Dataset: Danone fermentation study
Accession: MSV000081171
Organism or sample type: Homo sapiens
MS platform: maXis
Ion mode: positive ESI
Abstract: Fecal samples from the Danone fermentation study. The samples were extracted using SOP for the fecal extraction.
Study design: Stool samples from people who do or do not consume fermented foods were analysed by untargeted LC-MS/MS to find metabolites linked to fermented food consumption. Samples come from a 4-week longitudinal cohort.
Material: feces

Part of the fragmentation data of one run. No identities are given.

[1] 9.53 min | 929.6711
# high (> 25 %)
929.6695
# mid (5–25 %)
679.4592, 505.3362, 737.4985, 447.2912, 621.4157, 926.6926, 927.6777, 927.1981, 117.0877, 853.5864, 795.5391, 175.1319, 389.2550, 911.6232, 101.0947, 738.5063, 115.0746

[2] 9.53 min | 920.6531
# high (> 25 %)
917.1277, 916.6257, 789.9872, 117.0886, 677.9742, 917.6304, 175.1319, 273.1885, 233.1714, 302.2071, 215.1435, 737.4940, 244.1633, 115.0750, 321.9265, 505.3391, 679.4617, 99.0781

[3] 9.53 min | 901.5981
# high (> 25 %)
901.6006, 899.1230, 899.6225
# mid (5–25 %)
879.1002, 87.0414, 878.5975
# low (≤ 5 %)
879.6058, 203.1326, 117.0891, 81.0290, 841.9166, 258.1663, 233.1718, 898.1500, 898.6437, 175.1336, 899.9545, 337.1087

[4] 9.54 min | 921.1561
# high (> 25 %)
117.0901, 175.1314, 789.9874, 917.6310, 679.4638, 273.1868, 677.9758, 621.4153, 233.1739, 505.3355, 244.1644, 737.4977, 917.1305, 916.6156, 101.0943, 302.2074, 215.1435, 186.1241

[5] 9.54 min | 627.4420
# high (> 25 %)
186.1236, 267.1784, 117.0899, 625.5037, 563.3768, 447.2919, 621.4178, 467.3069, 325.2196, 99.0800, 81.0289, 305.8700, 389.2501, 505.3343, 244.1656, 175.1323, 409.2684, 438.2863

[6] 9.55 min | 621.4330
# high (> 25 %)
619.3650, 117.0896, 505.3361, 619.4298, 267.1801, 247.8332, 273.1865, 175.1320, 447.2900, 186.1210, 81.0287, 438.2885, 389.2496, 380.2462, 409.2670, 233.1714, 248.1638, 618.7368

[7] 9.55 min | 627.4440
# high (> 25 %)
117.0900, 267.1787, 625.5024, 505.3316, 447.2907, 215.1455, 247.8301, 186.1225, 99.0795, 244.1659, 306.2032, 81.0301, 389.2490, 627.4479, 325.2196, 273.1844, 563.3789, 175.1325

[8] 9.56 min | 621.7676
# high (> 25 %)
117.0906, 273.1871, 447.2953, 619.3643, 247.8294, 186.1246, 438.2886, 505.3328, 228.8167, 267.1750, 233.1752, 389.2526, 619.4407, 175.1318, 409.2692, 302.2046, 380.2452, 99.0798

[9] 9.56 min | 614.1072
# high (> 25 %)
108.0860, 175.1318, 117.0893, 81.0299, 186.1245, 215.1483, 166.1293, 233.1738, 87.0424, 447.2894, 505.3417, 115.0748, 612.4124, 99.0793, 101.0944, 611.4005
# mid (5–25 %)
157.1217, 195.8021

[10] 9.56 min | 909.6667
# high (> 25 %)
117.0902, 233.1740, 175.1309, 108.0859, 291.2153, 115.0747, 157.1212, 99.0805, 320.2392
# mid (5–25 %)
258.1613, 159.1341, 87.0423, 262.1901, 263.1971, 200.1167, 204.1550, 118.0888, 137.1055

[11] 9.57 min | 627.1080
# high (> 25 %)
267.1789, 186.1253, 621.4227, 117.0892, 305.8705, 625.4982, 447.2901, 273.1868, 81.0294, 215.1451, 244.1650, 563.3765, 306.2068, 247.8297, 99.0777, 505.3365, 325.2221, 331.2215

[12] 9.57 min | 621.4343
# high (> 25 %)
247.8295, 117.0893, 619.3671, 438.2926, 447.2912, 244.1637, 409.2642, 267.1772, 505.3333, 619.4313, 273.1851, 619.0740, 389.2485, 186.1208, 351.2274, 81.0298, 563.3746, 496.3350

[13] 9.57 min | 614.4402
# high (> 25 %)
117.0893, 175.1318, 137.1068, 166.1275, 108.0860, 447.2915, 215.1504, 233.1730, 273.1877, 611.3853, 87.0429, 186.1265, 195.1464, 115.0744
# mid (5–25 %)
157.1260, 611.8928, 329.2093, 244.1602

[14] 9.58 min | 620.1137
# high (> 25 %)
438.2865, 409.2651, 447.2932, 117.0889, 215.1436, 267.1780, 389.2480, 233.1729, 505.3377, 273.1862, 175.1320, 244.1689, 496.3297, 380.2470, 467.3076, 81.0277, 248.1623, 467.8102

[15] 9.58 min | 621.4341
# high (> 25 %)
117.0896, 247.8287, 186.1243, 267.1759, 438.2901, 447.2918, 619.3626, 248.1631, 175.1325, 81.0291, 409.2624, 389.2537, 302.2065, 273.1842, 215.1444, 233.1760, 619.0756, 505.3355

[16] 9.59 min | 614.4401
# high (> 25 %)
117.0883, 175.1308, 215.1507, 108.0829, 611.3890, 137.1058, 157.1199, 166.1267, 186.1265, 87.0430, 389.2484, 505.3320, 115.0746, 195.1455, 101.0938, 195.8003, 233.1762, 273.1906

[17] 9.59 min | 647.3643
# high (> 25 %)
337.1059, 647.3586
# mid (5–25 %)
338.1060, 645.4691, 628.7651
# low (≤ 5 %)
215.1472, 317.8459, 645.3699, 644.4803, 156.9914, 213.2325, 629.4330, 334.9101, 449.7865, 523.2461, 443.2621, 467.6556, 571.3038

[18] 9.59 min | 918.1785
# high (> 25 %)
916.6226, 117.0889, 679.4589, 737.5057, 175.1313, 302.2075, 273.1859, 621.4199, 505.3325, 244.1656, 795.5453, 563.3806, 233.1731, 157.1220, 389.2541, 789.9808, 447.2932, 215.1446

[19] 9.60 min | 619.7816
# high (> 25 %)
247.8314, 117.0891, 186.1254, 267.1759, 447.2928, 81.0298, 273.1878, 99.0808, 215.1469, 380.2492, 233.1728, 467.3080, 496.3309, 438.2912, 175.1313, 563.3709, 409.2656, 244.1648

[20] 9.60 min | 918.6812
# high (> 25 %)
117.0905, 916.6262, 175.1329, 273.1861, 679.4615, 917.1206, 737.4988, 447.2931, 563.3788, 99.0784, 621.4167, 795.5469, 302.2104, 389.2503, 505.3338, 233.1738, 244.1652, 215.1458

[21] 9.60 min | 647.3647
# high (> 25 %)
337.1028
# mid (5–25 %)
647.3589, 338.1048, 645.4957, 643.4778, 644.4561
# low (≤ 5 %)
484.2790, 629.0767, 117.0892, 644.4966, 532.2899, 364.1926, 227.2025, 643.9525, 618.4398, 218.1139, 235.1598, 603.2435

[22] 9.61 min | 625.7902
# high (> 25 %)
117.0891, 267.1766, 447.2979, 563.3705, 505.3362, 389.2513, 247.8311, 248.1631, 380.2469, 99.0791, 467.8093, 215.1433, 81.0287, 186.1232, 244.1653, 438.2841, 621.4224, 273.1864

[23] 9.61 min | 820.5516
# high (> 25 %)
820.5556, 818.0750, 818.5770
# mid (5–25 %)
764.1974, 765.1913, 764.5349, 817.0649, 157.1215, 816.5731, 764.8619, 798.0617, 817.5684, 291.2211, 117.0874, 115.0751, 797.5510, 371.2496, 817.9842

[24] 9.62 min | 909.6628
# high (> 25 %)
117.0905, 175.1329, 108.0854, 233.1760, 115.0731, 101.0942, 87.0423, 291.2166
# mid (5–25 %)
262.1888, 157.1193, 204.1580, 99.0786, 465.3518, 289.2004, 358.2594, 176.1361, 235.1626, 907.6094

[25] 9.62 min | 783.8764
# high (> 25 %)
783.8697, 781.5516, 782.2070, 87.0434, 781.2009
# mid (5–25 %)
117.0885, 157.1216, 438.2897, 781.8840, 306.2127, 780.5135, 175.1330, 364.2450, 447.2950, 764.5335, 767.8675, 355.2546, 554.3755

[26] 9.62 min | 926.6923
# high (> 25 %)
679.4595, 923.0103, 563.3776, 922.0073, 621.4155, 505.3338, 737.5010, 795.5459, 117.0897, 447.2932, 853.5880, 389.2501, 622.4196, 926.6843, 924.0112, 99.0791, 796.5441, 680.4639

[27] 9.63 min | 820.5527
# high (> 25 %)
820.5544, 818.5765
# mid (5–25 %)
818.0737, 764.1927, 817.0739, 157.1215, 764.5226, 764.8570, 117.0919, 99.0799, 101.0956, 337.1018, 235.1603, 817.5961, 233.1729, 206.1392, 264.1798, 765.1964

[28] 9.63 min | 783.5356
# high (> 25 %)
783.5359, 781.8854
# mid (5–25 %)
781.5398, 781.1971, 87.0407, 233.1751, 780.5291, 175.1316, 554.3658, 779.5276, 81.0304, 273.1868, 261.1705, 583.3842, 203.1241, 186.1269, 389.2754, 779.8921

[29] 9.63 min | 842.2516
# high (> 25 %)
842.2515, 840.5934
# mid (5–25 %)
840.2708, 839.5702, 839.9316, 838.6002, 117.0889, 783.8682, 583.8890, 87.0441, 679.4704, 344.8696, 409.2623, 337.0989, 429.2742, 525.3510, 838.2686, 612.9059

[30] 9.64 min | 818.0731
# high (> 25 %)
818.0799, 815.5541, 815.0365, 814.5344, 816.0530, 816.5601, 157.1202, 764.1935, 764.5152, 764.8636, 81.0307
# mid (5–25 %)
816.2252, 797.5408, 815.6635, 765.1940, 338.1173, 815.4431, 798.0508

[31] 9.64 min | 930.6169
# high (> 25 %)
930.6240, 928.6434, 928.1432
# mid (5–25 %)
737.5008, 679.4604, 563.3736, 621.4210, 175.1327, 795.5515, 117.0899, 87.0423, 505.3356, 927.1953, 926.6869, 853.5858, 921.1609, 796.5475, 447.2982

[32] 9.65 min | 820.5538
# high (> 25 %)
820.5554, 764.1918
# mid (5–25 %)
764.5239, 818.0676, 818.5797, 816.5667, 798.0507, 157.1208, 764.8633, 117.0884, 99.0795, 817.6254, 797.5698, 101.0971, 264.1822, 175.1319, 293.1991, 765.1978

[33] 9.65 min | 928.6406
# high (> 25 %)
563.3777, 679.4583, 737.5004, 621.4210, 928.6443, 505.3357, 926.6904, 389.2513, 117.0903, 87.0427, 795.5417, 447.2906, 853.5862, 854.5819, 796.5505, 911.6309, 908.1231, 738.5054

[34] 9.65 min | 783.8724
# high (> 25 %)
783.8778
# mid (5–25 %)
782.2194, 781.8873, 737.5116, 781.5610, 175.1332, 87.0420, 99.0783, 525.3569, 780.5089, 467.8141, 781.2092, 496.3331, 505.3413, 409.2660, 445.2346
# low (≤ 5 %)
203.1287, 117.0880

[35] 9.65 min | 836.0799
# high (> 25 %)
836.0770, 525.3522
# mid (5–25 %)
833.1024, 157.1209, 117.0908, 834.1039, 344.9033, 467.3105, 505.3281, 87.0420, 783.8665, 833.6089, 99.0806, 438.2852, 233.1781, 737.4998, 101.0949, 641.4362

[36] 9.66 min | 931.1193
# high (> 25 %)
931.1229, 929.1661, 928.1452, 928.6475
# mid (5–25 %)
737.5039, 679.4627, 563.3779, 87.0429, 505.3377, 447.2945, 117.0889, 795.5445, 621.4171, 175.1330, 908.1174, 796.5475, 853.5820, 907.6125

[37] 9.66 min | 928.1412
# high (> 25 %)
928.1433, 737.5015, 679.4638, 87.0430, 563.3791, 621.4189, 117.0902, 907.6151, 505.3340, 795.5359, 925.6656, 389.2524, 81.0300, 447.2913, 680.4692, 926.1666, 908.1151, 911.6296

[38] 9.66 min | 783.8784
# high (> 25 %)
783.8737
# mid (5–25 %)
781.8872, 781.2064, 87.0403, 782.2250, 563.3783, 781.5544, 81.0292, 305.8712, 389.2498, 186.1269, 233.1704, 117.0881, 409.2620, 780.4845, 496.3329, 525.3518, 175.1333

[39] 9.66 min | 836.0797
# high (> 25 %)
836.0808, 833.1025
# mid (5–25 %)
99.0770, 833.6135, 438.2899, 87.0428, 157.1190, 554.3741, 186.1239, 833.7000, 525.3439, 175.1318, 783.5374, 621.4164, 305.8710, 267.1761, 383.2679, 641.4462

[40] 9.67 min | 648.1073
# high (> 25 %)
337.1036, 648.1082
# mid (5–25 %)
338.1028, 175.1332, 117.0905, 646.4342, 101.0669
# low (≤ 5 %)
645.4932, 244.1625, 447.2989, 157.1228, 273.1885, 645.4442, 445.2718, 629.0984, 274.1885, 546.6384, 351.7397

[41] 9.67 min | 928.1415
# high (> 25 %)
928.1439, 87.0425, 737.4974, 907.6158
# mid (5–25 %)
679.4591, 908.1152, 117.0897, 621.4206, 563.3737, 925.6716, 795.5485, 926.1669, 175.1327, 505.3365, 908.6199, 911.6264, 447.2990, 389.2572

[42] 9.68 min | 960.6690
# high (> 25 %)
960.6670
# mid (5–25 %)
958.6933, 958.1828, 175.1339, 117.0896
# low (≤ 5 %)
957.6281, 563.3827, 931.6375, 792.6075, 679.4609, 957.6875, 337.1015, 737.5023, 932.1299, 87.0430, 932.6526, 853.5569, 957.9954

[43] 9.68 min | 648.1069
# high (> 25 %)
337.1036, 648.1055
# mid (5–25 %)
338.1088, 81.0304, 646.4206, 233.1766
# low (≤ 5 %)
645.4950, 186.1265, 371.2447, 621.4229, 101.0941, 379.2440, 409.2795, 563.3812, 117.0915, 644.5007, 525.3505, 305.8653

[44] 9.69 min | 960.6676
# high (> 25 %)
960.6669
# mid (5–25 %)
958.1930, 958.6868, 957.6725, 957.1749
# low (≤ 5 %)
679.4650, 795.5378, 447.2912, 621.4212, 337.1041, 186.1225, 233.1724, 371.2390, 418.2913, 958.3372, 117.0897, 87.0384, 115.0718

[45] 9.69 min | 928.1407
# high (> 25 %)
928.1411, 87.0422, 908.1191
# mid (5–25 %)
908.6125, 737.5020, 907.6161, 505.3384, 621.4214, 679.4581, 926.1713, 924.0193, 738.5073, 795.5491, 175.1329, 925.6691, 447.2937, 796.5455, 853.6003

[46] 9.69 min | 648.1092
# high (> 25 %)
648.1088, 337.1041
# mid (5–25 %)
338.1078, 215.1430, 175.1329, 646.4342, 621.4191
# low (≤ 5 %)
81.0299, 351.2252, 186.1257, 389.2508, 267.1778, 380.2497, 563.3686, 645.4848, 117.0880, 233.1775, 324.8796

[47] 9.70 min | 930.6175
# high (> 25 %)
930.6214, 928.1417, 928.6432
# mid (5–25 %)
87.0418, 907.6161, 908.6174
# low (≤ 5 %)
926.6884, 908.1161, 447.2941, 117.0888, 679.4626, 81.0291, 928.0682, 796.5537, 927.6812, 927.1727, 795.5408, 927.1095

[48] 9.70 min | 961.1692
# high (> 25 %)
961.1672
# mid (5–25 %)
959.6585, 958.1916, 958.6893, 959.1982
# low (≤ 5 %)
795.5389, 447.2892, 679.4679, 117.0910, 853.5859, 957.6653, 911.6317, 957.9943, 175.1308, 621.4197, 958.0873, 958.3593, 337.1029

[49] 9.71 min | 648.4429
# high (> 25 %)
648.4432, 337.1039
# mid (5–25 %)
186.1226, 117.0892, 505.3278
# low (≤ 5 %)
247.8277, 608.4279, 338.1066, 233.1778, 175.1277, 313.1985, 267.1753, 622.4213, 437.7834, 99.0797, 447.2911, 389.2462, 563.3722

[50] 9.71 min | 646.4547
# high (> 25 %)
337.1049
# mid (5–25 %)
563.3703, 117.0893, 389.2558, 447.2934, 267.1782, 233.1755, 621.4153, 302.2113, 215.1425, 247.8306, 244.1646, 331.2294, 175.1301, 467.3032, 313.1975, 505.3355, 255.1544

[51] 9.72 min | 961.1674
# high (> 25 %)
961.1694
# mid (5–25 %)
959.6556, 958.1862, 958.6911, 959.1925, 957.6881
# low (≤ 5 %)
957.1733, 853.5746, 621.4153, 175.1295, 795.5446, 337.1001, 563.3764, 679.4613, 447.2935, 737.5000, 117.0892, 958.5698

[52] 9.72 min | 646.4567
# high (> 25 %)
337.1039, 117.0897, 621.4100, 286.8575
# mid (5–25 %)
215.1444, 99.0796, 248.1672, 389.2508, 561.3649, 233.1746, 505.3321, 81.0283, 331.2141, 101.0941, 563.3792, 244.1660, 447.2941, 157.1220

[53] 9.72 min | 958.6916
# high (> 25 %)
958.6936, 795.5416, 117.0900, 505.3327, 563.3723
# mid (5–25 %)
621.4139, 679.4590, 853.5850, 737.4973, 447.2924, 389.2475, 99.0789, 956.7094, 796.5390, 175.1296, 955.7114, 738.5140, 233.1766

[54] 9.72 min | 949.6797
# high (> 25 %)
946.1477, 945.6364, 946.6472, 117.0904, 244.1653, 947.1465, 175.1310, 302.2081, 115.0728, 273.1886, 737.5027, 101.0954
# mid (5–25 %)
157.1216, 291.2190, 795.5339, 233.1711, 215.1457, 621.4207

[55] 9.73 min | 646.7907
# high (> 25 %)
337.1035, 267.1789, 117.0899, 305.8695, 273.1870, 215.1456, 247.8280, 186.1233
# mid (5–25 %)
409.2675, 447.2859, 233.1718, 99.0802, 101.0954, 81.0303, 467.3087, 646.7885, 175.1338, 621.4211

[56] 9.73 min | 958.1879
# high (> 25 %)
958.1868, 737.4995
# mid (5–25 %)
795.5426, 679.4592, 175.1308, 447.2958, 956.1987, 505.3345, 853.5787, 621.4290, 233.1739, 389.2502, 331.2102, 955.7242, 622.4233, 564.3843, 157.1205, 563.3837

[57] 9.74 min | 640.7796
# high (> 25 %)
638.4313, 325.1986, 638.0911, 117.0899, 247.8276, 639.1008, 267.1750, 99.0806, 621.4155, 389.2478, 438.2879, 81.0294, 447.2968, 337.1002, 563.3772, 638.7635, 637.4362, 186.1234

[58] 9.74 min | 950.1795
# high (> 25 %)
946.1423, 946.6469, 945.6416, 244.1674, 117.0876, 947.1454, 99.0796, 115.0742
# mid (5–25 %)
233.1725, 175.1325, 273.1900, 331.2233, 302.7081, 679.4608, 737.4933, 302.2094, 186.1230, 621.4172

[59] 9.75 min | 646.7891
# high (> 25 %)
337.1015, 117.0888, 215.1435, 233.1728, 646.7899, 186.1227, 621.4181, 247.8290, 467.3074, 99.0782
# mid (5–25 %)
244.1651, 563.3763, 273.1864, 81.0296, 325.2169, 302.2093, 447.2920, 305.8721

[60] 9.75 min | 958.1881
# high (> 25 %)
958.1863, 679.4618
# mid (5–25 %)
737.5065, 795.5474, 505.3358, 621.4130, 853.5798, 955.7211, 956.2033, 563.3762, 447.2870, 911.6262, 99.0794, 389.2511, 175.1321, 117.0902, 680.4594, 622.4261

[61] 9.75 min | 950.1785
# high (> 25 %)
946.1452, 946.6439, 117.0893, 945.6430, 175.1327, 233.1721, 244.1660, 947.1517, 447.2974, 101.0950, 621.4238, 115.0743, 737.5010, 273.1879, 505.3426, 389.2562, 302.2085, 679.4590

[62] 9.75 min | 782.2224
# high (> 25 %)
782.2166, 117.0895, 87.0428, 679.4572, 467.3084, 101.0961, 496.8311, 583.3931
# mid (5–25 %)
409.2720, 554.3742, 99.0799, 737.5156, 447.2914, 779.5111, 233.1744, 389.2576, 563.3774, 779.5381

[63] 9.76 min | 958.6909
# high (> 25 %)
958.6914
# mid (5–25 %)
737.4969, 795.5488, 679.4601, 563.3774, 621.4245, 117.0889, 447.2952, 956.2111, 87.0437, 505.3334, 853.5902, 911.6260, 956.7155, 796.5513, 955.7196, 680.4719, 175.1317

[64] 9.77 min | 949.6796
# high (> 25 %)
946.1426, 945.6513, 946.6498, 117.0888, 175.1326, 947.1483, 101.0940, 737.5034, 621.4233, 157.1226, 679.4655
# mid (5–25 %)
331.2278, 853.5789, 215.1454, 505.3335, 233.1727, 115.0728, 302.2134

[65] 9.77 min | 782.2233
# high (> 25 %)
782.2259, 447.2916, 117.0902, 779.5176, 496.3336, 87.0416, 780.5640, 389.2505, 409.2689, 175.1320, 233.1738, 325.2211, 157.1184, 737.5077, 679.4600, 438.2810, 525.3510, 99.0786

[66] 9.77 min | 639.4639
# high (> 25 %)
117.0888, 447.2924, 175.1313, 247.8319, 186.1245, 438.2870, 337.1014, 244.1657, 273.1892, 505.3324, 637.4232, 267.1788, 409.2650, 325.1985, 389.2569, 637.1863, 81.0303, 409.7692

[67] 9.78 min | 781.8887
# high (> 25 %)
781.8896, 87.0428, 117.0892, 679.4573, 780.2337, 99.0786, 175.1312, 525.3528, 157.1203, 779.5536
# mid (5–25 %)
101.0949, 737.5046, 325.2165, 447.2908, 233.1753, 467.2997, 363.9167, 505.3323

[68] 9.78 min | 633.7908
# high (> 25 %)
175.1317, 117.0906, 87.0414, 319.1881, 81.0297, 215.1544, 166.1275, 108.0839, 447.2953, 157.1199, 631.3984, 631.4809, 101.0953, 186.1245, 621.4233, 137.1089, 273.1874, 505.3335

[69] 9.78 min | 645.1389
# high (> 25 %)
267.1746, 621.4196, 186.1226, 117.0901, 505.3330, 447.2951, 563.3762, 81.0287, 244.1677, 247.8318, 175.1322, 496.3236, 438.2874, 389.2538, 233.1737, 305.8691, 306.2046, 302.2085

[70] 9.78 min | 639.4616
# high (> 25 %)
267.1779, 117.0887, 380.2484, 273.1861, 447.2943, 409.2667, 99.0800, 351.2218, 389.2466, 247.8294, 505.3311, 467.3072, 215.1428, 186.1228, 175.1321, 496.3277, 438.2880, 233.1770

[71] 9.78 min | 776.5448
# high (> 25 %)
117.0902, 87.0438, 496.3331, 438.2900, 409.2675, 175.1321, 233.1748, 737.4985, 244.1664, 563.3755, 389.2569, 380.2430, 447.2889, 99.0793, 525.3506, 773.5356, 215.1470, 157.1051

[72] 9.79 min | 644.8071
# high (> 25 %)
447.2946, 409.2669, 563.3743, 267.1766, 621.4172, 244.1647, 505.3318, 186.1221, 247.8294, 380.2452, 273.1829, 117.0890, 81.0282, 233.1741, 305.8710, 389.2498, 157.1220, 438.2942

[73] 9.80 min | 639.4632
# high (> 25 %)
247.8283, 117.0899, 496.3312, 409.2646, 99.0790, 447.2888, 563.3804, 637.1898, 438.2843, 302.2078, 233.1741, 215.1448, 325.2052, 438.7889, 337.1051, 389.2492, 286.8606, 157.1235

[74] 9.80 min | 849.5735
# high (> 25 %)
849.5768, 847.5984
# mid (5–25 %)
847.1055, 807.9923, 826.5632, 827.0770, 845.5810, 846.0718, 846.5786, 847.2424, 845.0835, 846.6265, 99.0813, 846.1136, 827.5693, 215.1685, 805.5319
# low (≤ 5 %)
81.0322
